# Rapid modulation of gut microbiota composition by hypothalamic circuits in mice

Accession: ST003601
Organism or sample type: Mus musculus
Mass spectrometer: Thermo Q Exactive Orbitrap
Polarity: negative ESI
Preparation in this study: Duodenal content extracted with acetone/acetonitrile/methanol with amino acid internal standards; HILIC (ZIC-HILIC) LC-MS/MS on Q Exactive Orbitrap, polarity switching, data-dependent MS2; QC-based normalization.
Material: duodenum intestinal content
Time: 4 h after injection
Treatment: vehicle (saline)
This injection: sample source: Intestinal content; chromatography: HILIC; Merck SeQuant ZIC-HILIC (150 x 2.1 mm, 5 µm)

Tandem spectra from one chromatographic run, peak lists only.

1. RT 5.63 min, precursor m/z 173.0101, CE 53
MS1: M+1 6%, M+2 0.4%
(58.0548 4) | (62.9839 5) | (85.0301 100)
(91.9912 8) | (94.0206 6) | (111.0101 11)
(129.0212 21) | (148.0764 6)

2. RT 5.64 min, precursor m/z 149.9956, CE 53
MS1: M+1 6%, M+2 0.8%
(51.9672 21) | (82.8041 25) | (85.7081 26)
(106.0058 48) | (149.9958 100)

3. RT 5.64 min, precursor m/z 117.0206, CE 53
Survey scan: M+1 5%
(51.9544 4) | (73.0297 100) | (93.9251 6)
(99.0098 7) | (117.0206 25)

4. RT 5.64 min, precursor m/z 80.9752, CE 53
(60.1307 80) | (63.9262 100) | (70.1730 85)

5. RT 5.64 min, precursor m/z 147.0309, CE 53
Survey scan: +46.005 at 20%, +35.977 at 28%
(52.0668 39) | (71.0516 36) | (72.0689 44)
(91.9882 41) | (91.9933 100) | (129.0211 48)

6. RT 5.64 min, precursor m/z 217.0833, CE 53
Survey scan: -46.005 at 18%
(70.9405 33) | (91.9883 100) | (91.9944 92)
(138.0233 40)

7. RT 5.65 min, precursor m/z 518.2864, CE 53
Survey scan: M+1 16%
(79.9581 23) | (81.9537 78) | (81.9621 13)
(82.9617 11) | (83.9578 10) | (91.9886 13)
(91.9935 14) | (169.0861 8) | (261.0889 9)
(310.2773 8) | (420.1371 9) | (518.2872 100)

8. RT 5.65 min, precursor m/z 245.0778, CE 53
(60.5376 82) | (61.0737 73) | (62.2355 70)
(78.3606 71) | (83.2677 83) | (109.2154 88)
(112.2975 79) | (153.7928 91) | (162.2209 85)
(175.0737 100) | (204.7158 100) | (208.8575 86)

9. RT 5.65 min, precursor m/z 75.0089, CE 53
(51.1742 57) | (55.5522 58) | (75.0091 100)

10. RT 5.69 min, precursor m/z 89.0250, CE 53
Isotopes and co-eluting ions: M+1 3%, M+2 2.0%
(71.0141 4) | (77.0437 1) | (87.0095 3)
(89.0251 100)

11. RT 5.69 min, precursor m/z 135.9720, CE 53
(56.9848 24) | (59.0496 25) | (60.9934 29)
(123.1040 28) | (135.9722 100)

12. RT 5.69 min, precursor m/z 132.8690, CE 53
(57.0878 13) | (68.9958 100) | (91.9904 18)
(132.8690 86)

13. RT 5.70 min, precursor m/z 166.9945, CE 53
(68.9959 100) | (91.9897 89) | (111.0140 23)
(125.0284 24)

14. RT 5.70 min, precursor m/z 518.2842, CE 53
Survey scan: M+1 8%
(59.9924 6) | (79.9577 15) | (81.9536 64)
(81.9621 10) | (82.9616 10) | (83.9529 11)
(83.9579 10) | (91.9912 9) | (187.8156 8)
(518.2878 100)

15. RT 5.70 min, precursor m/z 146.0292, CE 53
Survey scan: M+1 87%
(50.1760 71) | (50.4398 59) | (53.4508 71)
(56.4952 97) | (57.3831 78) | (66.0165 73)
(86.3664 90) | (86.4784 77) | (91.9926 100)
(111.9037 76)

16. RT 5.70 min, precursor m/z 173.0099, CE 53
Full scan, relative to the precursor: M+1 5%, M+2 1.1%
(49.9985 66) | (61.9073 74) | (70.0660 72)
(91.9925 100) | (92.9771 78)

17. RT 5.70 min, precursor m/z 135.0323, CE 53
(50.9591 37) | (60.9859 40) | (61.0283 48)
(89.0253 100) | (92.0263 77) | (119.1491 52)

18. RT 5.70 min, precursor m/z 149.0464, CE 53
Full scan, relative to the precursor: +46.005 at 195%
(77.8397 100) | (91.9896 85) | (98.5415 85)

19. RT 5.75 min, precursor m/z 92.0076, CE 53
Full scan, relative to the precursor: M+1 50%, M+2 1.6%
(61.1661 100) | (62.3880 98)

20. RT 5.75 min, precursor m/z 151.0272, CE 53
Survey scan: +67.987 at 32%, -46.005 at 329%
(55.8523 47) | (59.1213 47) | (72.8068 57)
(79.4813 50) | (80.2387 52) | (89.4668 57)
(91.9934 100) | (110.1378 67) | (127.3494 48)
(151.0273 72)

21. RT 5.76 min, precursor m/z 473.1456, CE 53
(59.9532 60) | (137.9212 63) | (173.0355 78)
(364.3041 85) | (385.2086 98) | (473.1464 100)

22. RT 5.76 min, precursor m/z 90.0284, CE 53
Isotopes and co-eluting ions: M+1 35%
(50.1961 35) | (50.2139 29) | (53.1951 31)
(54.4949 28) | (55.7348 31) | (62.1544 48)
(82.9535 37) | (88.0591 41) | (90.0287 100)

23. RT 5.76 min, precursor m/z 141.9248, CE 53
(54.8326 39) | (99.9269 100)

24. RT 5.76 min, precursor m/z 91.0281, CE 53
(55.6848 74) | (58.7227 75) | (59.0040 100)
(61.1610 79) | (71.7907 97)

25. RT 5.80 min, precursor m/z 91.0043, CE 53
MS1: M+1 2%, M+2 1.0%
(51.2894 80) | (51.9420 73) | (74.1534 100)

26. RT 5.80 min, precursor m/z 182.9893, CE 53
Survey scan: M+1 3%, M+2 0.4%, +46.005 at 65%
(68.9958 100) | (112.9870 26)

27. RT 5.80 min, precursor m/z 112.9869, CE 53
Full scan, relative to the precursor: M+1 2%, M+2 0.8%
(68.9958 100) | (112.9872 4)

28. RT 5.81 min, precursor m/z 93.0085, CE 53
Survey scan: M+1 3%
(52.0273 70) | (54.1907 73) | (56.0072 78)
(57.5363 69) | (62.2080 67) | (63.4397 70)
(64.4156 75) | (65.0145 100) | (80.8236 79)
(82.1530 70)

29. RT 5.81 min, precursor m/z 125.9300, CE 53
(50.3072 52) | (62.6641 62) | (72.7031 60)
(83.2280 67) | (125.9304 100)

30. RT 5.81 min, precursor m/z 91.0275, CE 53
(57.0836 78) | (59.0516 98) | (64.0233 100)
(74.9091 80)

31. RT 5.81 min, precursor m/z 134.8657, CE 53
(56.0524 26) | (59.0739 27) | (65.0144 51)
(71.0875 31) | (84.0333 33) | (89.0249 69)
(92.0264 56) | (134.8668 100)

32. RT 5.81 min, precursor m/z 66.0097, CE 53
(60.0777 6) | (66.0098 100)

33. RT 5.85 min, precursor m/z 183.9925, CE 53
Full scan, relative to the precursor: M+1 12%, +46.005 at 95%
(68.9959 100) | (69.9992 64) | (83.0403 12)
(91.9923 18) | (96.9129 12) | (110.0449 11)

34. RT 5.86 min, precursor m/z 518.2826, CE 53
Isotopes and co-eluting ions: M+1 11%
(79.9579 19) | (80.9658 5) | (81.9537 69)
(81.9619 9) | (82.9617 9) | (83.9580 10)
(90.0241 4) | (91.9902 8) | (164.8991 5)
(354.9131 5) | (518.2880 100)

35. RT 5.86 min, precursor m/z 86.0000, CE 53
(53.1521 20) | (55.6069 20) | (55.6928 20)
(69.4789 21) | (86.0002 100)

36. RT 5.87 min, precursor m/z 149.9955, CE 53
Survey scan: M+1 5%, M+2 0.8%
(59.9703 29) | (71.9568 27) | (83.0079 25)
(91.9873 59) | (91.9935 100) | (93.8802 31)
(146.0529 28)

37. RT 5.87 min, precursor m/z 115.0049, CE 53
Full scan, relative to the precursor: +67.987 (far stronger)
(54.2771 60) | (54.5270 78) | (66.2853 76)
(90.2418 73) | (91.9905 100)

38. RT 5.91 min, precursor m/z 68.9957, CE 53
(52.8574 88) | (56.3117 92) | (60.6149 100)

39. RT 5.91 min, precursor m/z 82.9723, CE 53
(51.1883 89) | (51.2209 69) | (72.6964 92)
(77.2847 91) | (77.2919 100)

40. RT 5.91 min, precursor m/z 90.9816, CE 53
(61.1088 98) | (65.9002 98) | (71.8098 95)
(73.2308 100) | (73.7849 99) | (81.9787 87)
